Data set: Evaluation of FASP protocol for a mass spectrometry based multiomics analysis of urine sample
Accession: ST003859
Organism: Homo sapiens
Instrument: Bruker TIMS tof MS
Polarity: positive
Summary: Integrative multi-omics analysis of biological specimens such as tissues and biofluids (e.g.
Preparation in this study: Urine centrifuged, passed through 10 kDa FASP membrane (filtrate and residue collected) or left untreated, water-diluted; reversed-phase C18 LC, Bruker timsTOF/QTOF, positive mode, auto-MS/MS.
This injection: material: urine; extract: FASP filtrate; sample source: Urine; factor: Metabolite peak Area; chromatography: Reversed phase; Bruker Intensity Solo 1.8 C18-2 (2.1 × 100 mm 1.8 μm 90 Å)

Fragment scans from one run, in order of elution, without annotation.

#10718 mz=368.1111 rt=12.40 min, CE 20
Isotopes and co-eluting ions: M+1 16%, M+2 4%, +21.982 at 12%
46.057[10]
52.926[10]
54.016[10]
61.038[70]
67.054[63]
82.898[10]
115.053[36]
132.055[44]
132.065[52]
133.096[29]
151.046[10]
160.048[31]
186.089[10]
203.065[66]
203.080[54]
214.888[59]
235.239[26]
266.116[57]
270.143[38]
271.937[10]
273.254[32]
288.156[98]
288.278[55]
312.320[37]
342.071[10]
368.113[100]

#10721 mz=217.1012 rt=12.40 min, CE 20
117.925[20]
145.963[20]
161.166[20]
164.957[20]
217.101[100]

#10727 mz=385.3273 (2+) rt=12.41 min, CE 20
43.054[86]
44.057[71]
46.643[16]
48.848[16]
60.088[100]
66.489[16]
72.904[16]
81.819[16]
95.082[97]
101.956[16]
109.453[16]
126.429[16]
141.070[55]
147.112[67]
160.739[16]
169.180[16]
174.097[100]
184.070[67]
186.837[29]
212.560[16]
219.411[16]
261.661[67]
262.263[16]
263.017[84]
264.263[64]
293.206[76]
318.506[16]
338.672[16]
340.761[16]
369.926[16]
376.994[16]
387.240[66]
406.375[16]
407.839[21]
458.987[16]
466.398[16]

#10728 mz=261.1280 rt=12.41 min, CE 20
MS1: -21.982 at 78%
43.017[29]
67.898[6]
96.937[20]
132.074[29]
163.101[32]
180.096[6]
206.016[6]
213.901[6]
232.108[23]
239.831[6]
247.120[22]
261.127[100]

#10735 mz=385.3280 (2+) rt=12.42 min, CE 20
54.025[6]
56.818[6]
67.756[6]
73.078[18]
74.139[6]
79.630[6]
84.658[6]
92.720[6]
95.806[6]
98.495[6]
102.061[6]
113.901[6]
116.791[6]
117.071[23]
120.282[6]
123.282[6]
129.005[6]
135.473[6]
168.751[6]
172.533[6]
184.072[41]
211.878[6]
212.066[6]
213.726[6]
216.737[6]
236.238[69]
242.355[6]
251.253[11]
264.266[21]
295.628[6]
333.226[13]
347.177[29]
353.593[6]
368.386[19]
387.234[100]
597.354[20]

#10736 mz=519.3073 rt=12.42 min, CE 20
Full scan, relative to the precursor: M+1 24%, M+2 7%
87.941[3]
90.949[3]
174.993[19]
184.072[23]
186.218[3]
194.997[19]
195.057[12]
200.093[18]
205.079[17]
223.025[7]
231.976[3]
252.216[3]
270.172[3]
328.820[4]
397.840[3]
406.280[3]
444.033[16]
459.250[16]
480.453[3]
519.309[100]

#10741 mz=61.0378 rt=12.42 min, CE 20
56.773[100]

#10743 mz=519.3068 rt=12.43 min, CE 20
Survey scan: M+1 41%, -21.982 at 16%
81.070[9]
86.095[12]
142.066[2]
164.046[9]
171.214[2]
173.971[9]
184.072[21]
186.170[2]
217.018[6]
254.823[2]
264.263[9]
284.260[13]
287.161[2]
290.109[2]
375.194[4]
397.356[4]
398.654[3]
409.158[5]
439.895[2]
442.052[5]
452.110[2]
475.211[5]
483.265[5]
514.352[2]
515.493[2]
519.307[100]

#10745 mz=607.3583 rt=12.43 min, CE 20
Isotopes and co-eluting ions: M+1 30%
63.920[6]
121.098[30]
148.009[6]
159.129[6]
195.867[6]
216.238[6]
225.737[6]
252.281[6]
255.207[23]
256.870[6]
263.767[6]
340.755[6]
345.881[6]
439.263[6]
448.501[6]
469.410[6]
488.263[6]
490.078[15]
501.902[6]
524.179[6]
539.212[6]
595.161[12]
605.542[28]
605.611[6]
607.356[100]

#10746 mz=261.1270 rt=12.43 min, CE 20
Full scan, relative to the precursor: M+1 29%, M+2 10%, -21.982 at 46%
53.938[41]
102.122[8]
105.067[50]
148.988[51]
217.891[8]
246.105[31]
261.126[100]

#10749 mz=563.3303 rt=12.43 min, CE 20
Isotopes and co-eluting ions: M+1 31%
112.954[3]
126.057[21]
136.034[3]
150.054[12]
219.188[3]
232.080[11]
265.266[13]
279.805[3]
292.271[3]
296.859[5]
298.842[3]
303.928[3]
309.151[3]
339.152[8]
339.221[9]
341.087[10]
370.078[7]
385.964[3]
395.105[3]
403.876[3]
415.968[3]
416.378[3]
450.721[3]
508.359[3]
563.332[100]

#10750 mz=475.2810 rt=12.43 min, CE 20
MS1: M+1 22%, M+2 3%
61.041[50]
124.998[21]
134.952[6]
160.146[6]
237.951[26]
253.070[28]
261.048[26]
301.137[21]
317.189[27]
326.275[23]
339.198[17]
354.091[13]
356.413[6]
362.922[23]
379.259[6]
397.652[6]
413.887[6]
421.016[6]
457.210[18]
462.356[13]
475.279[100]

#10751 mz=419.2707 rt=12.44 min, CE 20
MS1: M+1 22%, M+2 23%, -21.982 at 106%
57.031[23]
61.039[11]
65.957[3]
81.077[17]
86.096[14]
98.982[11]
109.099[13]
133.098[21]
163.911[3]
184.070[12]
192.245[3]
211.021[15]
239.053[3]
258.101[3]
266.254[17]
328.132[3]
361.909[14]
409.327[3]
419.271[100]

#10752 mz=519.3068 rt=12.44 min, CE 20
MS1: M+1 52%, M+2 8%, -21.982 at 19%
86.095[16]
108.928[3]
111.091[3]
184.071[15]
210.854[3]
213.124[3]
225.180[13]
240.947[3]
258.027[3]
292.112[12]
313.383[3]
320.163[3]
321.199[11]
328.793[3]
334.236[3]
341.880[10]
349.862[3]
353.398[3]
367.316[13]
375.188[17]
377.263[3]
390.914[10]
392.112[3]
409.161[7]
426.168[10]
437.262[3]
471.019[3]
475.285[13]
489.229[3]
493.962[3]
500.389[3]
511.582[3]
515.557[3]
519.308[100]

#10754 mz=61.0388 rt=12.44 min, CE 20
40.030[100]
47.071[100]

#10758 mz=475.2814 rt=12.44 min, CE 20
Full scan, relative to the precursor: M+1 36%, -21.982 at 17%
67.053[12]
120.955[9]
298.777[2]
329.118[2]
377.242[2]
398.192[6]
413.189[8]
417.296[2]
424.947[2]
475.282[100]

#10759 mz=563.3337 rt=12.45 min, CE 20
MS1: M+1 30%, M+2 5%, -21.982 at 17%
77.967[7]
141.935[2]
176.002[2]
195.181[2]
239.773[2]
253.996[2]
265.076[2]
272.284[2]
286.990[2]
340.662[2]
363.680[2]
371.448[4]
416.892[2]
449.225[4]
462.164[12]
477.151[2]
485.074[7]
486.240[5]
490.113[2]
494.954[2]
509.884[2]
522.762[2]
537.119[2]
563.333[100]

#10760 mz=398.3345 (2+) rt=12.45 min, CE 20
45.032[87]
53.040[53]
55.139[8]
57.068[100]
64.613[8]
71.085[85]
73.514[8]
77.657[8]
82.243[8]
86.094[27]
106.838[8]
126.003[26]
184.074[42]
185.234[12]
208.501[8]
242.054[26]
247.624[8]
263.685[22]
264.264[75]
297.751[8]
311.310[8]
317.111[42]
320.113[27]
321.105[35]
349.909[8]
353.231[38]
367.512[8]
386.183[8]
404.239[36]
451.756[8]
452.682[8]
467.016[8]
503.325[30]
507.354[33]
537.855[8]
539.051[8]

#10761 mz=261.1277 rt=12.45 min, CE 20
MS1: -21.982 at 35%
48.918[5]
58.031[5]
119.972[20]
144.053[29]
151.021[20]
183.078[5]
234.215[5]
261.128[100]

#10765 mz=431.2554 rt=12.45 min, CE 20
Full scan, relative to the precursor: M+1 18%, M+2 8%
41.038[7]
58.052[2]
62.981[9]
73.026[16]
74.901[2]
107.985[2]
117.028[2]
119.083[4]
156.181[2]
162.948[2]
197.206[2]
244.926[2]
286.065[2]
303.214[9]
340.180[5]
343.983[2]
421.329[8]
429.253[4]
431.256[100]

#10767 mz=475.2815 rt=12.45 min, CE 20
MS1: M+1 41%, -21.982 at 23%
62.980[5]
74.068[1]
119.130[1]
126.953[1]
137.167[1]
195.093[1]
223.796[1]
244.945[4]
245.089[7]
330.711[1]
339.151[5]
360.215[1]
369.081[1]
397.063[5]
399.416[1]
415.231[3]
417.097[3]
425.381[1]
475.279[100]

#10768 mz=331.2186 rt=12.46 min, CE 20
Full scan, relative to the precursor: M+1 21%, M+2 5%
41.038[96]
89.974[12]
110.086[12]
113.931[12]
117.069[59]
130.064[100]
159.117[60]
161.132[64]
171.082[42]
230.277[12]
257.167[12]
259.071[12]
276.230[12]
287.049[12]
295.964[12]
300.906[49]
312.732[12]
320.794[12]

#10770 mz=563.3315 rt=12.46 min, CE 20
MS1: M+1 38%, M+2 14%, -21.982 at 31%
60.044[2]
101.054[2]
133.049[2]
165.036[2]
168.021[2]
175.072[11]
185.127[9]
229.070[2]
237.888[2]
253.120[2]
291.986[2]
317.901[2]
323.122[8]
358.148[2]
371.130[6]
377.300[2]
382.787[2]
398.210[2]
405.469[2]
419.215[10]
445.143[3]
459.762[2]
471.701[2]
478.322[10]
497.019[2]
516.313[9]
563.332[100]

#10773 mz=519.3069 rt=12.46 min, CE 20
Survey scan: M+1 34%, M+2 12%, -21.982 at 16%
57.070[11]
65.096[2]
107.844[2]
135.966[2]
138.877[2]
145.174[2]
168.201[2]
176.006[2]
184.075[7]
185.924[2]
203.987[2]
262.997[5]
273.032[7]
299.122[5]
302.055[7]
310.114[2]
361.325[2]
375.169[6]
375.194[4]
401.183[2]
422.058[7]
423.134[6]
451.068[2]
472.657[2]
505.062[2]
510.331[2]
519.304[100]

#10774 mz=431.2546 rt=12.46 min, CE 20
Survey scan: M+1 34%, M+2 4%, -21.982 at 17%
52.063[1]
62.981[5]
62.991[2]
102.873[1]
119.085[9]
134.050[5]
137.020[4]
150.016[1]
151.932[1]
161.132[4]
172.117[5]
184.072[3]
208.093[3]
209.080[6]
212.828[1]
215.924[1]
244.213[1]
246.996[4]
301.107[4]
303.233[1]
305.121[6]
331.809[1]
351.042[5]
355.260[5]
373.873[3]
386.876[1]
397.853[1]
414.235[1]
431.256[100]

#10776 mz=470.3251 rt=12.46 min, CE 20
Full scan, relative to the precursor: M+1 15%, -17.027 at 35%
40.960[27]
45.034[43]
73.996[3]
80.022[3]
87.055[3]
89.061[14]
171.136[100]
171.171[12]
172.138[27]
192.938[11]
246.998[10]
263.092[12]
272.004[3]
289.804[3]
297.366[3]
365.099[15]
393.235[14]
413.018[12]
415.144[10]
443.066[3]
453.298[10]
470.322[9]

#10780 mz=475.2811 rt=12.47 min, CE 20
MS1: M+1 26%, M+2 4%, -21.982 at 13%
43.052[1]
114.890[1]
181.991[1]
205.989[1]
245.098[1]
269.849[1]
271.786[1]
275.194[2]
276.768[1]
276.831[1]
297.162[2]
304.981[1]
310.304[2]
313.208[6]
315.845[4]
416.303[2]
417.112[2]
437.820[3]
442.986[1]
462.426[1]
468.777[1]
475.282[100]

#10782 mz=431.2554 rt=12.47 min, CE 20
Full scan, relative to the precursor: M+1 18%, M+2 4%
100.089[1]
144.994[5]
180.974[1]
182.097[7]
195.117[4]
209.080[4]
224.789[1]
229.262[1]
284.049[7]
285.085[4]
290.918[1]
295.044[6]
299.217[1]
321.260[7]
324.917[1]
431.256[100]

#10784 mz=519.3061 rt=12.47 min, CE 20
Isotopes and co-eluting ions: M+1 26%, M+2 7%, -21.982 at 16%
104.113[1]
109.070[7]
115.967[1]
130.030[1]
148.097[1]
177.912[5]
179.894[1]
184.071[5]
202.123[1]
213.143[1]
214.022[4]
245.958[3]
264.263[1]
368.868[2]
377.214[1]
393.208[1]
426.036[1]
458.354[1]
460.324[3]
462.110[1]
468.341[1]
469.155[1]
519.305[100]

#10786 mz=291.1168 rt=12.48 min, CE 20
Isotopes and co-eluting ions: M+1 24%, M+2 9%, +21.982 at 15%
49.059[19]
55.933[43]
107.023[19]
155.076[96]
161.090[74]
166.915[19]
196.250[19]
221.203[19]
247.055[100]
261.144[79]
275.204[70]

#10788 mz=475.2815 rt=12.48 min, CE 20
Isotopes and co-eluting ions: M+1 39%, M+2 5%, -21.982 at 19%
55.053[6]
69.914[1]
138.150[1]
141.142[1]
186.038[4]
193.179[1]
254.272[1]
266.059[1]
268.194[1]
295.077[1]
305.031[1]
314.363[1]
331.248[1]
335.942[3]
337.274[4]
337.739[5]
370.021[6]
415.148[4]
429.951[1]
449.914[1]
468.981[1]
475.281[100]

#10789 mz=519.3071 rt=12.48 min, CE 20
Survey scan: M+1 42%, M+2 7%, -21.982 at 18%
48.043[1]
61.886[1]
74.958[1]
107.879[1]
122.836[1]
176.816[1]
203.072[8]
205.933[6]
235.948[1]
251.019[1]
256.165[3]
261.195[1]
262.885[9]
294.122[4]
375.190[5]
388.978[5]
390.650[1]
399.789[1]
402.336[1]
412.411[1]
412.820[1]
436.017[3]
454.138[1]
479.323[5]
495.794[1]
519.305[100]

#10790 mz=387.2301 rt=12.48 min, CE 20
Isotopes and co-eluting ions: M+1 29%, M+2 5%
41.931[2]
45.031[13]
79.920[2]
87.917[2]
105.067[10]
105.086[11]
169.096[9]
189.094[2]
207.001[2]
238.897[2]
262.844[2]
268.882[2]
280.236[2]
349.168[2]
374.080[2]
384.080[2]
387.230[100]

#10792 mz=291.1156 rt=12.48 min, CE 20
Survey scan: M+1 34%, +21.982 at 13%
43.054[77]
56.060[82]
62.983[29]
82.975[15]
121.033[92]
143.015[15]
157.971[100]
189.999[15]
194.198[15]
195.994[55]
224.768[15]
230.137[15]
291.114[39]

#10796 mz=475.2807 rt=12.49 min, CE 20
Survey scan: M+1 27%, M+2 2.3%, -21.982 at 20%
62.889[1]
83.084[11]
130.085[5]
147.849[1]
155.104[5]
174.787[1]
190.984[6]
192.978[5]
228.062[1]
294.150[2]
329.072[3]
332.179[4]
341.197[4]
403.106[4]
462.137[1]
475.282[100]

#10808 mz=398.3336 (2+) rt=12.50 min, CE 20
41.038[45]
43.054[31]
44.057[20]
44.563[4]
45.033[63]
45.423[9]
50.764[4]
54.671[11]
55.992[14]
61.040[21]
71.085[36]
73.029[20]
89.057[24]
97.099[17]
133.084[22]
172.413[5]
184.071[100]
184.084[13]
185.073[21]
187.037[23]
191.074[13]
262.249[11]
263.252[16]
264.268[37]
265.267[21]
271.148[6]
273.157[17]
285.125[8]
301.155[11]
326.789[4]
344.858[4]
356.727[4]
358.320[4]
361.149[28]
362.251[17]
478.327[16]

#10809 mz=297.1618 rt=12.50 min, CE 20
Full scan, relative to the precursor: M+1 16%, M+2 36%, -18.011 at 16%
62.046[18]
113.878[5]
175.143[10]
183.080[18]
193.971[5]
220.087[11]
224.827[5]
226.149[27]
255.031[22]
285.008[5]
297.164[100]

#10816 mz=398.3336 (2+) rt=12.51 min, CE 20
41.037[34]
44.013[33]
45.032[100]
45.283[25]
50.126[8]
50.273[8]
53.038[18]
53.644[52]
55.893[8]
57.076[59]
62.531[8]
72.086[52]
85.100[58]
86.094[38]
107.082[9]
117.067[37]
124.998[63]
146.100[11]
152.978[43]
163.111[35]
165.088[24]
184.069[99]
242.898[8]
264.263[35]
271.149[41]
272.154[32]
273.180[28]
283.120[42]
286.132[40]
286.990[31]
310.308[37]
356.887[8]
376.534[8]
385.510[8]
409.352[8]
410.377[8]

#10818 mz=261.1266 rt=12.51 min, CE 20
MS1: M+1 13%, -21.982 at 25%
142.976[28]
173.096[28]
201.017[29]
236.117[27]
238.990[18]
261.126[100]

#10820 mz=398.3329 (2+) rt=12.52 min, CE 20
41.039[92]
43.054[48]
45.033[95]
58.081[12]
60.079[29]
71.048[52]
71.085[26]
85.100[33]
121.064[39]
124.993[23]
131.149[16]
133.083[42]
138.118[24]
149.059[31]
166.089[29]
175.144[49]
183.099[46]
184.069[81]
185.076[24]
253.140[27]
259.996[30]
262.242[36]
263.254[18]
264.116[15]
264.265[100]
265.268[18]
271.152[39]
273.151[23]
275.126[15]
311.179[20]
316.893[7]
321.207[20]
323.177[39]
350.550[7]
366.669[7]
708.449[13]
